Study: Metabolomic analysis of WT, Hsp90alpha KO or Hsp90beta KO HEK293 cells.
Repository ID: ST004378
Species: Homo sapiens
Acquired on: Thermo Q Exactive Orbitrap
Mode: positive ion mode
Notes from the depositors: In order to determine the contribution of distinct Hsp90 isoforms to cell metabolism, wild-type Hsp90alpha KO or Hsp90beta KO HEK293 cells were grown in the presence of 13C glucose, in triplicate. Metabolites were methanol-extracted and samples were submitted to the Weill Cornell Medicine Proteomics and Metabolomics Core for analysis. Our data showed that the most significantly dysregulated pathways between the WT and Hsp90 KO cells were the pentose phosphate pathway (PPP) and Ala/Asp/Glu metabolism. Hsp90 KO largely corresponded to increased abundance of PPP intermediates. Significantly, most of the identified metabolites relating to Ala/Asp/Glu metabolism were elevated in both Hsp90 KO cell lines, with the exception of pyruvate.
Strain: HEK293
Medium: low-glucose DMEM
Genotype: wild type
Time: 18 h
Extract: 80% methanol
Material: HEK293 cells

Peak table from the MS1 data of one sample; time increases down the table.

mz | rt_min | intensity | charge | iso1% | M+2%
401.102 | 8.72 | 2.2e5 | - | - | -
389.063 | 8.72 | 1.8e5 | - | - | -
119.049 | 8.72 | 1.8e5 | - | - | -
321.075 | 8.72 | 1.5e5 | - | - | -
532.177 | 8.72 | 1.5e5 | 1 | 41 | -
146.081 | 8.72 | 1.3e5 | - | - | -
548.155 | 8.72 | 1.1e5 | - | - | -
137.060 | 8.72 | 1.0e5 | - | - | -
570.137 | 8.72 | 8.0e4 | - | - | -
445.145 | 8.72 | 7.0e4 | - | - | -
442.179 | 8.72 | 7.0e4 | - | - | -
320.065 | 8.72 | 6.9e4 | - | - | -
118.065 | 8.72 | 6.6e4 | - | - | -
366.070 | 8.72 | 6.3e4 | - | - | -
184.045 | 8.72 | 5.9e4 | - | - | -
227.069 | 8.72 | 5.6e4 | - | - | -
200.997 | 8.72 | 5.5e4 | - | - | -
279.038 | 8.72 | 5.2e4 | - | - | -
264.071 | 8.72 | 5.2e4 | - | - | -
188.070 | 8.72 | 4.8e4 | - | - | -
186.185 | 8.72 | 4.4e4 | - | - | -
203.223 | 8.72 | 4.2e4 | - | - | -
199.169 | 8.72 | 4.0e4 | - | - | -
148.039 | 8.72 | 3.3e4 | - | - | -
344.170 | 8.72 | 3.1e4 | - | - | -
280.049 | 8.74 | 2.3e5 | - | - | -
227.064 | 8.74 | 2.0e5 | - | - | -
339.064 | 8.74 | 1.5e5 | - | - | -
351.103 | 8.74 | 1.0e5 | - | - | -
558.098 | 8.74 | 9.4e4 | - | - | -
554.159 | 8.74 | 7.2e4 | 1 | 46 | -
242.053 | 8.74 | 6.2e4 | - | - | -
207.998 | 8.74 | 5.9e4 | - | - | -
162.014 | 8.74 | 4.5e4 | - | - | -
582.272 | 8.74 | 4.3e4 | - | - | -
168.123 | 8.74 | 4.0e4 | - | - | -
426.150 | 8.74 | 3.7e4 | - | - | -
279.159 | 8.74 | 3.2e4 | - | - | -
406.182 | 8.74 | 3.2e4 | - | - | -
158.012 | 8.74 | 2.9e4 | - | - | -
165.066 | 8.74 | 2.8e4 | - | - | -
355.042 | 8.76 | 3.0e5 | 1 | 11 | -
250.051 | 8.76 | 1.8e5 | - | - | -
361.059 | 8.76 | 1.5e5 | - | - | -
333.060 | 8.76 | 1.5e5 | - | - | -
156.102 | 8.76 | 1.2e5 | - | - | -
129.066 | 8.76 | 1.0e5 | - | - | -
416.164 | 8.76 | 8.5e4 | - | - | -
514.134 | 8.76 | 8.5e4 | - | - | -
339.077 | 8.76 | 7.0e4 | - | - | -
205.082 | 8.76 | 5.1e4 | - | - | -
498.156 | 8.76 | 4.0e4 | - | - | -
576.140 | 8.76 | 3.8e4 | - | - | -
384.113 | 8.76 | 3.6e4 | - | - | -
154.086 | 8.76 | 3.3e4 | - | - | -
258.108 | 8.76 | 2.9e4 | - | - | -
552.080 | 8.76 | 2.9e4 | - | - | -
394.181 | 8.78 | 8.0e4 | - | - | -
146.165 | 8.78 | 6.5e4 | - | - | -
230.051 | 8.78 | 4.1e4 | - | - | -
569.126 | 8.78 | 4.0e4 | - | - | -
542.120 | 8.78 | 3.6e4 | - | - | -
108.057 | 8.78 | 3.1e4 | - | - | -
564.115 | 8.78 | 2.9e4 | - | - | -
172.144 | 8.78 | 2.7e4 | - | - | -
208.075 | 8.80 | 8.7e4 | - | - | -
373.085 | 8.80 | 6.6e4 | - | - | -
287.055 | 8.80 | 6.1e4 | - | - | -
172.152 | 8.80 | 5.5e4 | - | - | -
161.092 | 8.80 | 4.6e4 | - | - | -
524.077 | 8.80 | 4.1e4 | - | - | -
309.037 | 8.80 | 3.5e4 | - | - | -
390.066 | 8.80 | 2.8e4 | - | - | -
268.060 | 8.82 | 8.2e4 | - | - | -
98.975 | 8.82 | 4.2e4 | - | - | -
134.060 | 8.82 | 4.0e4 | - | - | -
206.060 | 8.82 | 3.9e4 | - | - | -
140.002 | 8.84 | 3.1e5 | - | - | -
200.023 | 8.84 | 2.6e5 | 1 | 7 | -
134.081 | 8.84 | 1.2e5 | - | - | -
420.197 | 8.84 | 8.6e4 | - | - | -
183.061 | 8.84 | 6.1e4 | - | - | -
228.097 | 8.84 | 4.9e4 | - | - | -
144.081 | 8.84 | 4.7e4 | - | - | -
151.087 | 8.84 | 3.8e4 | - | - | -
246.028 | 8.84 | 3.0e4 | - | - | -
339.017 | 8.84 | 3.0e4 | - | - | -
109.076 | 8.84 | 2.9e4 | - | - | -
284.143 | 8.84 | 2.8e4 | - | - | -
225.072 | 8.86 | 1.9e5 | 1 | 14 | -
167.048 | 8.86 | 1.8e5 | - | - | -
244.129 | 8.86 | 1.3e5 | - | - | -
302.031 | 8.86 | 9.3e4 | - | - | -
343.057 | 8.86 | 8.2e4 | - | - | -
268.010 | 8.86 | 7.1e4 | - | - | -
327.080 | 8.86 | 6.4e4 | - | - | -
252.033 | 8.86 | 5.4e4 | - | - | -
260.095 | 8.86 | 4.5e4 | - | - | -
384.034 | 8.86 | 3.4e4 | - | - | -
240.065 | 8.86 | 3.4e4 | - | - | -
308.048 | 8.86 | 2.8e4 | - | - | -
103.125 | 8.86 | 2.8e4 | - | - | -
123.092 | 8.86 | 2.7e4 | - | - | -
246.108 | 8.88 | 4.1e4 | - | - | -
286.053 | 8.88 | 3.4e4 | - | - | -
368.056 | 8.88 | 3.3e4 | - | - | -
249.983 | 8.88 | 2.9e4 | - | - | -
477.219 | 8.91 | 2.8e4 | - | - | -
206.027 | 8.93 | 9.8e4 | - | - | -
247.004 | 8.93 | 5.4e4 | - | - | -
230.113 | 8.93 | 4.5e4 | - | - | -
152.038 | 8.93 | 4.4e4 | - | - | -
251.125 | 8.93 | 3.5e4 | - | - | -
179.994 | 8.95 | 4.3e4 | - | - | -
232.118 | 8.97 | 3.7e5 | - | - | -
276.082 | 8.97 | 7.9e4 | - | - | -
254.100 | 8.97 | 4.0e4 | - | - | -
132.065 | 8.99 | 1.4e5 | - | - | -
247.079 | 8.99 | 1.1e5 | - | - | -
203.102 | 8.99 | 1.1e5 | - | - | -
102.124 | 8.99 | 4.5e4 | - | - | -
281.113 | 8.99 | 3.8e4 | - | - | -
282.068 | 8.99 | 3.5e4 | - | - | -
279.001 | 8.99 | 3.3e4 | - | - | -
277.089 | 9.01 | 3.3e5 | 1 | 12 | 5
197.090 | 9.01 | 2.1e5 | 1 | 8 | -
203.015 | 9.01 | 1.5e5 | - | - | -
298.046 | 9.01 | 5.8e4 | - | - | -
378.133 | 9.03 | 6.5e4 | - | - | -
272.134 | 9.03 | 4.7e4 | - | - | -
219.072 | 9.03 | 4.0e4 | - | - | -
148.993 | 9.03 | 3.5e4 | - | - | -
293.063 | 9.03 | 3.3e4 | - | - | -
147.076 | 9.06 | 1.2e5 | - | - | -
106.086 | 9.06 | 9.4e4 | - | - | -
186.112 | 9.06 | 7.7e4 | - | - | -
117.066 | 9.06 | 4.2e4 | - | - | -
197.058 | 9.08 | 2.3e5 | - | - | -
211.088 | 9.08 | 1.7e5 | - | - | -
194.048 | 9.08 | 1.6e5 | - | - | -
287.074 | 9.08 | 5.0e4 | - | - | -
182.092 | 9.08 | 4.0e4 | - | - | -
233.121 | 9.08 | 3.8e4 | - | - | -
238.012 | 9.08 | 3.0e4 | - | - | -
271.097 | 9.08 | 3.0e4 | - | - | -
248.124 | 9.10 | 6.5e4 | - | - | -
303.036 | 9.10 | 5.7e4 | - | - | -
241.022 | 9.10 | 5.5e4 | - | - | -
406.131 | 9.10 | 3.3e4 | - | - | -
363.057 | 9.10 | 3.2e4 | - | - | -
281.054 | 9.12 | 1.4e5 | - | - | -
265.077 | 9.12 | 1.0e5 | - | - | -
102.131 | 9.12 | 6.2e4 | - | - | -
287.059 | 9.12 | 5.8e4 | - | - | -
197.053 | 9.12 | 2.8e4 | - | - | -
322.081 | 9.14 | 4.8e4 | - | - | -
186.107 | 9.14 | 2.8e4 | - | - | -
412.127 | 9.16 | 1.2e5 | - | - | -
207.097 | 9.16 | 4.8e4 | - | - | -
434.108 | 9.16 | 4.8e4 | - | - | -
238.074 | 9.16 | 3.0e4 | - | - | -
233.107 | 9.16 | 2.8e4 | - | - | -
429.092 | 9.18 | 1.8e5 | 1 | 18 | -
388.138 | 9.21 | 1.5e5 | - | - | -
102.130 | 9.21 | 9.4e4 | - | - | -
262.981 | 9.21 | 9.1e4 | - | - | -
389.142 | 9.21 | 7.3e4 | - | - | -
410.120 | 9.21 | 4.8e4 | - | - | -
464.102 | 9.21 | 4.3e4 | - | - | -
102.132 | 9.21 | 3.3e4 | - | - | -
505.078 | 9.21 | 3.2e4 | - | - | -
130.154 | 9.23 | 2.9e4 | - | - | -
260.171 | 9.25 | 4.4e4 | - | - | -
128.953 | 9.27 | 2.4e5 | - | - | -
177.087 | 9.27 | 1.2e5 | - | - | -
371.113 | 9.27 | 8.8e4 | - | - | -
247.129 | 9.27 | 6.6e4 | - | - | -
159.076 | 9.27 | 4.2e4 | - | - | -
286.003 | 9.29 | 7.0e4 | - | - | -
146.019 | 9.29 | 4.9e4 | - | - | -
401.214 | 9.29 | 4.2e4 | - | - | -
239.139 | 9.29 | 3.6e4 | - | - | -
247.140 | 9.31 | 2.0e5 | 1 | 11 | -
183.043 | 9.31 | 1.2e5 | - | - | -
245.026 | 9.31 | 9.4e4 | - | - | -
261.144 | 9.31 | 8.3e4 | - | - | -
369.046 | 9.31 | 4.8e4 | - | - | -
227.007 | 9.31 | 4.2e4 | - | - | -
243.109 | 9.31 | 4.1e4 | - | - | -
250.150 | 9.31 | 4.0e4 | - | - | -
206.102 | 9.31 | 4.0e4 | - | - | -
149.027 | 9.33 | 2.9e5 | 1 | 5 | -
204.009 | 9.33 | 1.5e5 | - | - | -
286.053 | 9.33 | 8.6e4 | - | - | -
375.063 | 9.33 | 7.0e4 | - | - | -
270.025 | 9.33 | 4.8e4 | - | - | -
167.053 | 9.33 | 4.7e4 | - | - | -
225.991 | 9.33 | 4.4e4 | - | - | -
256.090 | 9.33 | 3.6e4 | - | - | -
294.994 | 9.33 | 3.5e4 | - | - | -
